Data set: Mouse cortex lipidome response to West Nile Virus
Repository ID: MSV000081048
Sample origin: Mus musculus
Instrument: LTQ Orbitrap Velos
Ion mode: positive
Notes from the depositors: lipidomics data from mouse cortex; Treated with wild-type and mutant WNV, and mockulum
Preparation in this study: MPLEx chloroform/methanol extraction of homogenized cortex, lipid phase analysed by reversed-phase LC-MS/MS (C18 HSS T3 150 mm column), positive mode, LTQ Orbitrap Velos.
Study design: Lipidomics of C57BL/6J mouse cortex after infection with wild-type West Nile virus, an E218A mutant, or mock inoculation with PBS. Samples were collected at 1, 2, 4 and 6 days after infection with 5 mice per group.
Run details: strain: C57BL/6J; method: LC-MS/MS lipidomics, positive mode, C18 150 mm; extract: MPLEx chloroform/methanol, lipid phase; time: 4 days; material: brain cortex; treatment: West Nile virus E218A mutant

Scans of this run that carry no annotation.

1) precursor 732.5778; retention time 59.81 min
184.1664 100
714.4607 57
364.2281 52
634.7505 30
713.5272 28
366.1995 28
635.6368 27
365.3571 26
688.4375 16
620.2190 15
595.6916 13
195.1296 12
369.4579 11
367.4476 10
715.1882 9
576.5510 9
611.2330 8
672.3181 8

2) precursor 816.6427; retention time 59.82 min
183.9951 100
636.7473 7

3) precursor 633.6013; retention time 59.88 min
293.2515 100
615.7056 73
349.3453 55
559.5729 50
265.3301 30
295.3274 26
541.9101 22
380.3624 17
277.3033 14
303.1789 13
552.6095 11
237.2328 9
221.1553 8
151.1753 8
149.1701 7
239.1645 7
491.4312 6
251.2434 6

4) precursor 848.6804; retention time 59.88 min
184.0728 100
167.9787 5

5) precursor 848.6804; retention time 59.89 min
184.0143 100
769.8088 36
705.7639 35
521.0696 33
581.4459 29
437.3791 27
761.6440 20
699.4302 19
285.2819 19
830.7521 18

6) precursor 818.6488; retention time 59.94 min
818.6525 100
184.0084 87
184.9778 22
185.9690 9
775.4971 8
677.6927 4

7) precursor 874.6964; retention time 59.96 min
689.6002 100
856.6989 50
815.6746 48
814.5996 46
787.5748 31
816.6719 21
865.1567 14
589.6204 13
855.9529 13
343.0815 11
619.4902 11
733.5786 11
799.2124 10
768.7410 9
674.6022 9
788.6360 9
831.5577 8
428.3444 8

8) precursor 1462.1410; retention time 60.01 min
731.5406 100
730.5929 51
732.5859 45
392.3373 25
982.8962 20
590.5970 15
981.8746 14
393.2431 14
591.6813 10
589.5663 10
954.9390 9
364.2185 8
365.2618 8
339.1949 8
340.2822 6
706.4670 5
980.9065 4
953.9397 4

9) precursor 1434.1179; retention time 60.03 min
730.8240 100
392.2923 70
704.7174 40
1305.2325 35
481.4777 34
780.6146 33
1371.5724 33
1292.9569 32
313.1877 28
589.3685 27
981.0220 27
1397.1766 26
675.5469 25
563.7925 25
685.4011 25
797.4999 24
699.7823 21
772.7250 20

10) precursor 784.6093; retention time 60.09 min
184.0728 100
146.9814 15
265.2710 12
264.2680 11
643.5901 9
185.0771 7
579.5328 6
601.5137 5

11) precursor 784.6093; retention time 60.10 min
604.6181 100
622.6563 23
603.6058 21
686.6282 17
621.6650 13
643.5250 12
725.6675 9
766.6094 7
605.6053 6
602.9485 5
592.9317 5
606.7559 4

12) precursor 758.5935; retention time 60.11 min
184.0729 100
368.3233 90
369.3260 56
367.3200 51
391.2784 16
390.2756 11
392.2820 9
294.3142 7
340.2919 5
293.3033 5

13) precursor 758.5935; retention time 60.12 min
391.2714 100
661.6029 96
491.2356 44
669.8031 24
740.7825 23
662.7291 22
716.5691 21
597.6412 20
390.0626 20
621.5375 16
726.1560 14
368.4323 13
702.4443 12
518.4319 12
503.3694 11
577.9847 10
294.3368 8
634.7921 7

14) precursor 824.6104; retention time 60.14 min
683.6396 100
184.0510 25

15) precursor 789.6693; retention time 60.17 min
184.0954 100
185.1704 22
771.7255 10
186.0611 7

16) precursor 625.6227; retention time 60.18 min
339.3385 100
567.7062 37
607.6330 25
313.2677 19
341.4105 15
185.2083 13
269.2469 12
359.1233 11
617.4451 11
381.0827 11
608.4952 10
265.2335 9
173.1203 8
589.6209 8
511.3678 7
598.0257 6
347.2648 6
297.2636 6

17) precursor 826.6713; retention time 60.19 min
184.0728 100
685.6119 48
164.0080 14
783.5316 12
120.9656 11
185.0768 11
685.5056 8
95.0852 7
487.2173 5
684.5932 5
826.6740 5
335.3314 5
550.6042 4

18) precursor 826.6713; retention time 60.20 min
685.7590 100
783.6309 66
684.7633 13
808.6545 8
664.7849 7
505.4384 5

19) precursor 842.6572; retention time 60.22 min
183.9970 100
783.6558 10
184.8288 8
787.5859 8
824.8308 5

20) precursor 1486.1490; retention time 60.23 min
757.6567 100
758.6752 70
756.6989 52
731.6315 46
730.6597 45
390.3209 31
391.2903 30
732.6406 27
979.2902 27
1007.9651 26
367.3226 25
393.4772 25
980.9863 25
591.6722 23
392.3862 23
617.6230 21
1008.8306 21
979.9441 17

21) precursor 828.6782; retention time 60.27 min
785.6104 100
810.7096 95
687.6904 53
769.5450 23
184.0555 16
686.6283 10
810.0875 9
685.6636 8
705.5762 8
811.6967 7
414.2509 6
689.1617 5
185.0337 5

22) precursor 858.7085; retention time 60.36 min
264.2679 100
602.5892 35
252.2688 20
207.9981 20
620.5973 12
282.2766 8
590.5933 8
655.6492 6
383.0671 6
560.7811 5
97.9782 5
443.4111 5
252.1726 5
393.4511 5
136.0096 5
618.8372 5

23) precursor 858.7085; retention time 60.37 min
782.6382 100
800.7151 15
620.7355 10
673.6614 6
602.6575 4

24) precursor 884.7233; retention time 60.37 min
264.2680 100
628.6023 35
252.2682 17
282.2788 12
646.6145 12
616.5945 12
603.5603 7
407.8174 5
155.0638 5
744.3139 5
198.1627 4
842.3872 4
806.4728 4
178.9720 4
398.4109 4
393.1904 4
502.0594 4

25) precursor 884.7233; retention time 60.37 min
808.7925 100
826.8782 17
646.7683 12
664.7888 7
849.8645 4

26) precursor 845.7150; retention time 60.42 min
184.0728 100
185.0765 30
186.0772 20

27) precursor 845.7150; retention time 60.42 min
845.7268 100
184.0359 13
705.7450 7
185.1678 7
506.3128 6
186.0986 5
758.5922 5
827.6962 4
803.6083 4
507.3444 4
717.9507 3
699.6699 3
789.3866 3
763.6940 2
305.2271 2
607.8660 2
786.6061 2
599.4216 2

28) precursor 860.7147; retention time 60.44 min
784.7260 100
783.7480 22
802.7120 13
621.8464 13
801.5902 11
773.5443 10
675.5863 10
843.4933 9
622.7642 9
653.5043 8
785.3607 7
842.5927 6

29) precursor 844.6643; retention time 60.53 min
183.9576 100
184.9511 24
186.0157 8
506.3463 6
466.3916 6

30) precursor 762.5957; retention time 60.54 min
762.5878 100
184.0403 37
322.3259 29
294.3593 17
340.3264 3
641.8556 3
682.6207 2
750.1223 2
622.2224 2
296.2896 2

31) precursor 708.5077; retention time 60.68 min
663.5690 100
227.2197 43
648.9808 27
172.1478 24
550.8974 22
689.9222 21
375.2191 18
607.4281 18
168.8315 17
551.7095 17
465.3146 16
634.4708 16
620.4819 15
602.7614 13
633.6067 13
612.0979 13
450.3462 11
509.5506 11

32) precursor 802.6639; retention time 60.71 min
759.5746 100
661.5927 16
442.4008 9
679.5765 6
481.1884 4

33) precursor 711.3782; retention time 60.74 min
337.2855 100
694.2205 72
339.9394 25
319.2829 23
666.5233 15
665.4991 13
591.6942 12
613.6330 6
692.4486 5

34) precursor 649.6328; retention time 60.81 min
591.6797 100
631.6318 64
339.2625 23
341.2821 15
593.4443 14
619.3876 9
265.3027 7
291.2807 7
589.5024 7
537.4263 6
603.8968 5
367.3275 5
365.3535 4

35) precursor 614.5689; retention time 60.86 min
614.5641 100
262.2522 41
250.2519 18
264.2674 9
280.2624 6
268.2620 2
265.2744 2
238.2551 2

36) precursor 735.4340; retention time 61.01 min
183.9877 100
380.3450 69
379.4063 57
719.4242 38
718.4658 28
321.9553 26
184.9931 23
361.4012 20
362.3324 18
717.4641 7
371.0569 4

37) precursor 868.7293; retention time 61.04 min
792.6982 100
810.6656 62
630.6265 14
183.9637 13
648.6721 9

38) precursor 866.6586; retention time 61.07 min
183.9867 100
833.7220 51
686.9058 5
807.5831 5
580.5052 5

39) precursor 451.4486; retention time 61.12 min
397.3882 100
451.4539 38
377.3609 15
359.3469 5

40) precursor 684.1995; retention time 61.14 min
359.0277 100
355.0693 58
341.0169 58
221.0838 35
429.0880 34
225.0424 30
149.0446 29
285.0090 23
239.0943 18
299.0610 16
281.0504 11
400.9836 10
167.0550 7
418.9943 6
223.0631 6
475.0020 5

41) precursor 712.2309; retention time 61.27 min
695.6857 100
696.6000 83
430.1865 68
454.4102 55
440.5356 53
429.1848 37
668.8203 36
657.6060 34
267.2176 34
294.2962 28
565.6650 27
639.7385 27
473.3596 27
651.2213 25
327.0848 23
655.5510 22
425.2408 22
634.6297 19

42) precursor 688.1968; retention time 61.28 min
361.0251 100
149.0445 91
343.0145 64
225.0426 56
221.0838 47
363.0224 44
287.0061 42
362.0255 41
360.0279 38
151.0412 38
227.0386 35
359.0291 35
223.0796 32
285.0085 30
357.0661 27
344.0148 25
342.0169 22
167.0549 22

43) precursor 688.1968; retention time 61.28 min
670.4482 100
641.5556 58
671.5547 55
405.4232 48
257.1895 48
321.2786 46
331.2964 45
669.3178 33
531.7567 16
387.4283 16

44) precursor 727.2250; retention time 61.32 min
363.0255 100
709.1903 84
684.6057 76
373.4543 64
482.3114 49
664.6375 47
627.2465 42
481.5253 41
442.4431 40
365.3072 39
414.3672 39
683.8674 38
467.4771 37
287.1392 36
628.6839 34
520.6246 34
650.7540 33
629.7894 32

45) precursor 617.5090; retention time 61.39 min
617.5057 100
339.2886 2
313.2726 2
249.0951 1
184.0329 1
267.1059 1
361.2698 1
166.0224 1
335.2569 1

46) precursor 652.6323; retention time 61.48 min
341.3139 100
342.3334 87
634.6331 52
169.1540 18
367.3018 17
368.2978 15
185.1124 14
197.1637 14
267.3087 13
157.0395 13
183.0603 13
159.1859 13
635.6241 13
199.1771 12
141.0798 12
171.0843 12
145.0627 11
209.1733 11

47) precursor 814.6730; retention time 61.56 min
771.6443 100
814.6653 56
673.6934 53
716.6539 27
184.1144 16
629.6508 16
727.5150 9
607.6142 8
691.8147 8
796.7385 8
805.6788 7
505.2274 7
208.0888 6
755.7355 6
713.7845 6
738.9749 5
674.5858 5
627.6966 5

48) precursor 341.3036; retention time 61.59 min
285.2906 100
267.2322 50
95.0892 23
97.0989 21
109.0897 20
123.0967 18
111.0755 14
249.1981 14
137.1137 14
83.0916 9
151.0956 7
165.1930 5
125.1199 4

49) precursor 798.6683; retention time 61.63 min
618.6634 100
636.6537 47
617.6661 31
635.6700 15
616.6508 14
620.6506 9
634.6862 5
606.6460 5
619.6394 4

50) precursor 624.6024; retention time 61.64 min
606.9824 100
358.3253 24
604.6059 19
171.1187 16
233.9883 14
240.1613 13
535.9896 12
228.1780 12
360.2883 10
162.1523 9
278.1734 9
568.5718 9
158.0534 7

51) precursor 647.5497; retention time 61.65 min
629.6018 100
288.3362 90
342.4240 49
289.3518 41
287.2174 38
341.3789 37
270.2437 33
362.4128 28
591.4753 16
363.2888 15
361.3808 15
345.2655 13
528.6269 11
203.1299 10
190.1016 9
630.5272 8
344.2629 8
271.3077 7

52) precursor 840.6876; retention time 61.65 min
184.0727 100
207.9973 65
655.5641 36
426.7109 10
794.5696 9
586.1263 9
633.5693 8
626.8035 8
502.3469 8
479.3987 8
287.9519 8
376.3950 8
121.0980 8
127.0613 7
583.6075 7
168.1366 7

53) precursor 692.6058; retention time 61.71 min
674.5828 100
675.3250 13
647.5516 12
505.4940 5

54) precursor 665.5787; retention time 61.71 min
553.3329 100
497.2703 60
496.2679 47
609.3946 41
552.3311 39
100.1119 32
343.3101 14
342.3056 12
608.4039 11
648.5419 9
645.1704 7
616.5858 6
440.2074 6
611.8806 6
208.9637 6
415.0309 5
457.8907 5
249.8262 5

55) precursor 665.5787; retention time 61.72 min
609.4785 100
648.5997 31
647.4890 28
608.4932 21
553.4149 11
342.3241 9
629.9801 9
343.3088 8
552.3736 7
465.5230 6
341.2234 5
630.7925 4
271.1148 4

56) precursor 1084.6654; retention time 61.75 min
1067.6322 100
1011.7037 16
1066.4915 7
458.2961 6

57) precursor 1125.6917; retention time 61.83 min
1011.6501 100
955.6071 88
899.5144 35
1067.6703 35
843.5778 10
984.7892 4

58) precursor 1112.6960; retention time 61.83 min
843.3905 100
899.4525 62
787.3293 55
955.5153 20
731.2656 18
675.2046 5

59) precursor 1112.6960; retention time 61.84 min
1011.6113 100
1067.6691 81
955.5472 43
899.5118 6

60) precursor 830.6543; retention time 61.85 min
787.5773 100
184.0267 16
707.6187 13
689.7402 13
414.2716 7
812.6373 6
667.6406 5
788.6392 4

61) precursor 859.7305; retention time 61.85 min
207.9976 100
184.0730 49
674.5178 34
120.9659 22
652.5370 16
185.0769 11
186.0775 8
209.0015 6

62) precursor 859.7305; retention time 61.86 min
674.5234 100
772.5835 74
506.3147 38
507.4390 33
467.4394 30
652.5714 29
841.8242 23
761.5120 20
679.8279 18
771.8975 17
416.3490 17
466.4814 16
207.9703 13
842.6941 10
691.4480 10
488.3184 9
799.7538 9
525.0701 8

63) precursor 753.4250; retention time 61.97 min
709.6127 100
734.5680 17
655.8134 10
735.4750 9
495.2645 8
392.3332 8
389.2879 7
654.7357 6
663.5911 5
627.5468 5
693.6541 4
347.2484 4

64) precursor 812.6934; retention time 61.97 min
207.9974 100
184.0728 52
632.6291 28
605.5475 20
120.9658 18
627.5349 10
284.2935 8
185.0779 6
146.9817 6
110.0213 6
95.0853 4

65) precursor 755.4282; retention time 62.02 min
697.5305 100
737.6176 32
696.6377 28
614.6353 25
695.6483 18
393.4188 16
392.2894 14
738.5530 12
712.4529 10
657.6897 10
736.7019 9
667.8275 9
692.7014 6
575.7332 6
366.3714 5
365.3095 5
572.6969 5
720.3625 4

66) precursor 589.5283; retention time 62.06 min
266.2838 100
267.2872 18
263.2349 9
571.4675 5
109.1013 5
505.4166 4
95.0859 4

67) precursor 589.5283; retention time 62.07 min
266.2238 100
571.6026 48
573.3602 42
572.4276 34
307.3284 12
517.5833 12
460.3749 10
310.3089 9
306.1967 8
474.2779 8
530.8288 8
518.6292 7

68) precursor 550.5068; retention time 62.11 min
495.3548 100
478.7085 19
220.2117 16
540.8845 12
476.4214 7

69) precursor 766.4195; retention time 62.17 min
625.6025 100
586.6970 87
723.6061 76
668.5481 60
264.2441 51
620.6029 29
604.6096 16
623.5979 16
626.4741 15
669.4990 14
643.6273 13
641.7861 13
184.0611 12
642.7146 11
582.6065 10
707.5978 9
387.2876 9
650.5291 9

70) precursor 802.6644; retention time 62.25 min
785.7244 100
767.8048 58
464.3449 39
470.2048 37
721.6276 37
370.2713 24
722.4865 22
184.0952 21
748.4042 19
761.4144 17
418.1614 17
594.3397 16
511.1406 14
697.5242 14
568.3160 14
706.6604 13
435.2518 13
747.2924 11

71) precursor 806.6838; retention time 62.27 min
626.6476 100
264.2340 35
644.6487 34
628.6651 11
278.2580 4

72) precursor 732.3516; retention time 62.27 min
184.0729 100
369.3351 36
341.3044 15
313.2737 14
364.2607 5
266.2842 4

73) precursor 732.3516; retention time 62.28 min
364.2654 100
392.2976 52
420.3498 35
369.3193 31
714.6387 27
184.0395 13
341.3335 11
393.2979 7
313.2710 6
591.6202 4

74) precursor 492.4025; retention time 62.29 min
438.4805 100
456.3143 36
465.4285 27
420.4899 17
488.5303 11
447.4747 6
